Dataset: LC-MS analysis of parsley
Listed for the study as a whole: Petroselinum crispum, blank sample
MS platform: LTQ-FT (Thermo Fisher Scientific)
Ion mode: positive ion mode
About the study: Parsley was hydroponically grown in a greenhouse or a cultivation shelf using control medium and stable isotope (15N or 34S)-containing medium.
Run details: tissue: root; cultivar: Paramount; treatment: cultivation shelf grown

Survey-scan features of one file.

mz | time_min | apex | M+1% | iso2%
619.4602 | 98.10 | 1.4e4 | - | -
953.8300 | 98.18 | 2.0e4 | - | -
1124.1187 | 98.30 | 3.0e4 | - | -
547.3596 | 98.30 | 1.8e4 | - | -
600.4153 | 98.37 | 9.3e4 | 41 | -
517.3633 | 98.37 | 2.4e4 | - | -
614.1800 | 98.37 | 1.9e4 | - | -
489.2274 | 98.44 | 1.7e5 | 33 | -
527.1837 | 98.44 | 9.9e4 | - | -
506.2551 | 98.44 | 7.4e4 | - | -
520.2702 | 98.44 | 5.4e4 | - | -
732.4398 | 98.44 | 3.2e4 | - | -
510.4869 | 98.44 | 1.9e4 | - | -
613.6914 | 98.44 | 1.5e4 | - | -
516.9735 | 98.51 | 2.9e4 | - | -
533.3438 | 98.51 | 2.2e4 | - | -
737.4242 | 98.51 | 1.3e4 | - | -
716.4440 | 98.51 | 1.2e4 | - | -
614.3284 | 98.57 | 5.5e4 | - | -
378.2419 | 98.57 | 3.3e4 | - | -
612.6506 | 98.57 | 2.5e4 | - | -
677.3768 | 98.64 | 5.7e4 | - | -
632.1171 | 98.64 | 1.3e4 | - | -
753.3732 | 98.71 | 2.1e4 | - | -
396.1840 | 98.79 | 4.2e4 | - | -
686.2066 | 98.79 | 1.6e4 | - | -
619.4415 | 98.85 | 3.6e4 | - | -
839.1588 | 98.85 | 2.1e4 | - | -
355.0699 | 98.93 | 4.2e4 | 30 | -
624.1999 | 98.93 | 2.9e4 | - | -
635.4118 | 99.01 | 4.3e4 | - | -
631.1133 | 99.01 | 2.6e4 | - | -
959.6828 | 99.01 | 2.5e4 | - | -
593.1628 | 99.01 | 1.7e4 | - | -
621.3926 | 99.07 | 4.0e4 | - | -
371.1022 | 99.15 | 2.8e4 | - | -
569.3592 | 99.22 | 6.7e4 | - | -
684.2049 | 99.22 | 2.3e4 | - | -
685.2045 | 99.22 | 2.3e4 | - | -
653.5241 | 99.22 | 1.6e4 | - | -
344.2574 | 99.36 | 6.3e4 | - | -
656.5481 | 99.36 | 6.0e4 | - | -
310.3095 | 99.36 | 3.9e4 | - | -
369.1698 | 99.41 | 1.2e5 | - | -
657.5665 | 99.41 | 1.0e5 | 50 | -
430.3163 | 99.41 | 3.5e4 | - | -
1288.2074 | 99.41 | 2.9e4 | - | -
565.1616 | 99.41 | 2.1e4 | - | -
233.0442 | 99.47 | 1.1e5 | - | -
442.3338 | 99.47 | 1.0e5 | 44 | -
328.2860 | 99.47 | 7.8e4 | - | -
1286.1715 | 99.47 | 5.9e4 | - | -
324.2080 | 99.47 | 5.5e4 | - | -
560.3221 | 99.47 | 5.4e4 | - | -
563.8320 | 99.47 | 4.9e4 | - | -
663.4500 | 99.47 | 4.0e4 | - | -
756.5699 | 99.54 | 1.3e5 | - | -
286.2162 | 99.54 | 1.2e5 | - | -
372.3289 | 99.54 | 1.2e5 | - | -
1009.8181 | 99.54 | 1.0e5 | - | -
494.3784 | 99.54 | 9.6e4 | - | -
455.2790 | 99.54 | 9.0e4 | - | -
1120.6155 | 99.54 | 7.9e4 | - | -
517.7173 | 99.54 | 7.7e4 | - | -
967.4216 | 99.54 | 7.2e4 | - | -
562.9545 | 99.54 | 7.2e4 | - | -
562.0744 | 99.54 | 7.0e4 | - | -
227.1793 | 99.54 | 6.8e4 | - | -
516.9733 | 99.54 | 6.6e4 | - | -
182.0962 | 99.54 | 6.2e4 | - | -
801.6565 | 99.54 | 6.0e4 | - | -
561.1967 | 99.54 | 5.9e4 | - | -
747.0858 | 99.54 | 5.7e4 | - | -
291.1590 | 99.54 | 5.7e4 | - | -
677.0222 | 99.54 | 5.4e4 | - | -
518.4617 | 99.54 | 5.1e4 | - | -
675.7445 | 99.54 | 5.0e4 | - | -
1027.8333 | 99.54 | 4.8e4 | - | -
610.5678 | 99.54 | 4.5e4 | - | -
1251.1613 | 99.54 | 4.1e4 | - | -
345.2817 | 99.54 | 3.8e4 | - | -
937.8608 | 99.62 | 1.8e5 | 80 | 40
616.5120 | 99.62 | 8.7e4 | - | -
537.5344 | 99.62 | 5.4e4 | - | -
368.5989 | 99.62 | 4.9e4 | - | -
655.5473 | 99.62 | 4.2e4 | - | -
196.1117 | 99.62 | 2.7e4 | - | -
1264.1047 | 99.62 | 2.5e4 | - | -
569.4353 | 99.70 | 7.1e4 | - | -
1287.1740 | 99.70 | 6.5e4 | - | -
253.0854 | 99.70 | 3.9e4 | - | -
967.8046 | 99.70 | 2.6e4 | - | -
653.5119 | 99.70 | 2.6e4 | - | -
566.5314 | 99.77 | 6.3e4 | - | -
817.3900 | 99.83 | 6.6e4 | - | -
565.3710 | 99.83 | 3.6e4 | - | -
533.3476 | 99.83 | 3.4e4 | - | -
569.3586 | 99.89 | 1.5e5 | 42 | -
961.8405 | 99.89 | 1.3e5 | - | -
649.5583 | 99.89 | 1.3e5 | 44 | -
409.2740 | 99.98 | 4.9e4 | - | -
631.1135 | 100.06 | 3.5e4 | - | -
487.3610 | 100.06 | 3.4e4 | - | -
328.2856 | 100.21 | 8.7e4 | - | -
614.3115 | 100.21 | 8.6e4 | - | -
229.1948 | 100.21 | 6.2e4 | - | -
1124.1296 | 100.21 | 4.9e4 | - | -
613.1845 | 100.21 | 4.4e4 | - | -
614.1843 | 100.21 | 3.1e4 | - | -
732.4297 | 100.21 | 3.0e4 | - | -
653.5267 | 100.21 | 2.8e4 | - | -
556.3982 | 100.27 | 8.0e4 | - | -
1127.6484 | 100.27 | 3.4e4 | - | -
443.3388 | 100.27 | 2.7e4 | - | -
632.1222 | 100.27 | 1.6e4 | - | -
438.3798 | 100.32 | 2.7e4 | - | -
651.1558 | 100.39 | 7.6e4 | - | -
959.6664 | 100.39 | 4.4e4 | - | -
407.2582 | 100.44 | 1.6e5 | - | -
834.6186 | 100.44 | 8.2e4 | 51 | -
855.5440 | 100.44 | 6.4e4 | - | -
518.8374 | 100.44 | 3.2e4 | - | -
262.2166 | 100.51 | 7.5e4 | - | -
679.4378 | 100.51 | 4.4e4 | - | -
954.8730 | 100.51 | 2.6e4 | - | -
492.2836 | 100.51 | 2.2e4 | - | -
642.5656 | 100.51 | 2.1e4 | - | -
915.5385 | 100.57 | 5.2e4 | - | -
490.2951 | 100.57 | 4.2e4 | - | -
518.4616 | 100.57 | 4.0e4 | - | -
563.8330 | 100.57 | 3.6e4 | - | -
434.2454 | 100.63 | 1.4e5 | 28 | -
790.5844 | 100.63 | 6.9e4 | - | -
427.3782 | 100.63 | 6.5e4 | - | -
635.4119 | 100.63 | 5.8e4 | - | -
249.2062 | 100.63 | 3.3e4 | - | -
271.1879 | 100.63 | 3.0e4 | - | -
614.4815 | 100.74 | 5.2e4 | 46 | -
454.3320 | 100.80 | 1.3e5 | - | -
598.5026 | 100.80 | 1.2e5 | - | -
892.5701 | 100.84 | 1.6e5 | 62 | -
479.3275 | 100.84 | 1.1e5 | - | -
582.3469 | 100.84 | 4.3e4 | - | -
207.1014 | 100.88 | 1.7e5 | - | -
498.3214 | 100.88 | 1.2e5 | 28 | -
489.2611 | 100.88 | 9.5e4 | - | -
658.5130 | 100.88 | 4.5e4 | - | -
959.6824 | 100.88 | 4.4e4 | - | -
410.2384 | 100.88 | 1.6e4 | - | -
492.3511 | 100.92 | 1.0e5 | - | -
570.4589 | 100.92 | 9.6e4 | - | -
591.3858 | 100.92 | 9.4e4 | - | -
519.2118 | 100.92 | 6.3e4 | - | -
434.2680 | 100.92 | 5.7e4 | - | -
672.5214 | 100.92 | 4.0e4 | - | -
464.3522 | 100.98 | 1.3e5 | - | -
363.2317 | 100.98 | 1.1e5 | - | -
491.3264 | 100.98 | 9.0e4 | - | -
962.2413 | 100.98 | 6.4e4 | - | -
605.4339 | 100.98 | 4.4e4 | - | -
481.1341 | 100.98 | 3.8e4 | - | -
449.3157 | 100.98 | 3.2e4 | - | -
565.1509 | 100.98 | 2.8e4 | - | -
592.3967 | 100.98 | 2.1e4 | - | -
421.3497 | 101.04 | 3.6e4 | - | -
547.3602 | 101.10 | 1.3e5 | - | -
526.4309 | 101.10 | 1.2e5 | - | -
673.2217 | 101.10 | 4.1e4 | - | -
1122.3682 | 101.10 | 3.5e4 | - | -
427.3036 | 101.16 | 1.4e5 | - | -
454.3319 | 101.16 | 1.1e5 | - | -
560.3243 | 101.16 | 6.1e4 | - | -
438.3777 | 101.16 | 4.2e4 | - | -
338.2691 | 101.16 | 3.9e4 | - | -
198.1850 | 101.16 | 3.8e4 | - | -
377.3235 | 101.16 | 1.9e4 | - | -
503.3575 | 101.23 | 1.4e5 | 46 | -
306.2425 | 101.23 | 1.2e5 | - | -
677.0191 | 101.23 | 4.7e4 | - | -
559.3153 | 101.23 | 4.6e4 | - | -
399.3058 | 101.23 | 2.8e4 | - | -
486.3484 | 101.23 | 2.6e4 | - | -
641.5706 | 101.37 | 6.4e4 | - | -
368.6028 | 101.37 | 3.9e4 | - | -
846.0651 | 101.37 | 3.0e4 | - | -
540.4435 | 101.37 | 3.0e4 | - | -
510.4417 | 101.37 | 2.8e4 | - | -
375.2686 | 101.41 | 7.7e4 | - | -
790.5962 | 101.41 | 6.8e4 | - | -
377.2846 | 101.41 | 6.0e4 | - | -
1288.1710 | 101.41 | 4.3e4 | - | -
1124.1103 | 101.41 | 4.0e4 | - | -
448.2585 | 101.41 | 3.9e4 | - | -
566.5731 | 101.41 | 3.9e4 | - | -
657.5717 | 101.41 | 3.0e4 | - | -
452.3956 | 101.41 | 2.9e4 | - | -
575.4104 | 101.41 | 2.5e4 | - | -
951.8463 | 101.46 | 9.5e4 | 92 | -
644.5908 | 101.46 | 9.1e4 | - | -
1286.1677 | 101.46 | 7.4e4 | - | -
